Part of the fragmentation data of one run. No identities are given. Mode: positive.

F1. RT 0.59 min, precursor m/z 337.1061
strong (>30%): 337.104
medium (5-30%): 81.033 86.097 102.056 120.081 143.001 151.093 178.122 179.112 184.189 190.090 195.998 196.041 229.039 232.046 250.061 254.163 295.111 299.077 312.119 314.145 329.009
weak (<5%): 130.066 226.037 238.156 258.140 271.214 290.837

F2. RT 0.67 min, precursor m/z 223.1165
strong (>30%): 176.108
medium (5-30%): 119.072 120.080 158.097 177.110 223.117

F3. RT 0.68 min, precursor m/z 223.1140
strong (>30%): 176.108
medium (5-30%): 119.073 120.079 158.096
weak (<5%): 177.109

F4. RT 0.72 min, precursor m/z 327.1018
strong (>30%): 140.015 182.026 208.046 327.102
medium (5-30%): 98.058 144.067 166.031 174.054 184.042 210.100 211.145 212.156 213.124 253.115 254.022 254.052 262.101 267.057 268.070 269.040 275.154 281.094 283.942 293.166 311.249
weak (<5%): 132.038 200.030 255.049

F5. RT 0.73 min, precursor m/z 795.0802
strong (>30%): 644.014
medium (5-30%): 174.051 175.064 214.066 269.987 287.002 358.416 364.961 370.996 382.947 393.467 422.982 432.947 458.978 482.994 484.118 486.347 520.209 571.029 590.421 597.274 622.949 632.644 644.953 644.995 645.354 653.346 724.324

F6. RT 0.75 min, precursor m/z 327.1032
strong (>30%): 116.068 140.016 182.026 208.045 211.146 327.102
medium (5-30%): 127.066 138.039 141.020 164.915 168.024 174.052 183.008 183.151 196.049 209.044 213.124 214.121 242.255 254.049 267.158 276.968 281.081 282.103 293.120 309.158 322.995 324.192

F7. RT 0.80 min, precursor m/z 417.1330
strong (>30%): 140.016 363.101 364.103
medium (5-30%): 110.059 136.073 152.076 182.028 208.050 365.106 379.073 381.114 399.120
weak (<5%): 166.033 247.248 267.093 276.158 363.035 415.248

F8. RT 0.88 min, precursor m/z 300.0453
strong (>30%): 272.049 290.062 295.068
medium (5-30%): 97.098 103.078 121.030 140.016 142.034 170.025 171.959 184.046 188.059 189.011 189.967 193.019 198.989 208.107 212.037 213.039 230.006 236.026 238.059 254.033 273.052 284.055 291.066 298.175 300.044

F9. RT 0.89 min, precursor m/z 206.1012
strong (>30%): 146.059 188.071
medium (5-30%): 118.064 132.079 144.081 147.060 189.075
weak (<5%): 142.065 143.073 159.088

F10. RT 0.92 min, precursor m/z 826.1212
strong (>30%): 205.097 622.028
medium (5-30%): 146.059 188.071 206.100 393.978 430.293 540.004 623.034 643.995
weak (<5%): 189.072 432.959 477.998 537.552 546.429 558.027 578.456

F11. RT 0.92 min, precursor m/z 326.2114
strong (>30%): 213.122
medium (5-30%): 83.086 86.094 139.112 140.017 156.032 172.003 182.999 183.155 211.143 212.150 214.126 234.130 243.987 248.989 249.932 267.008 275.155 277.124 278.229 279.089 282.092 291.070 294.972 296.975 302.035 303.021 326.208

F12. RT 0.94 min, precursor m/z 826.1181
strong (>30%): 622.028
medium (5-30%): 188.070 205.100 477.996 558.019 623.026 643.988
weak (<5%): 203.062 206.100 351.956 360.860 459.481

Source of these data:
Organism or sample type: Homo sapiens
Mass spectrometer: impact
Material: feces
Clinical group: healthy
Time: day 12
Method: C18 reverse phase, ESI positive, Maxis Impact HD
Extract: ethanol-water (9:1)
Data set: Malawi Legume Study
Repository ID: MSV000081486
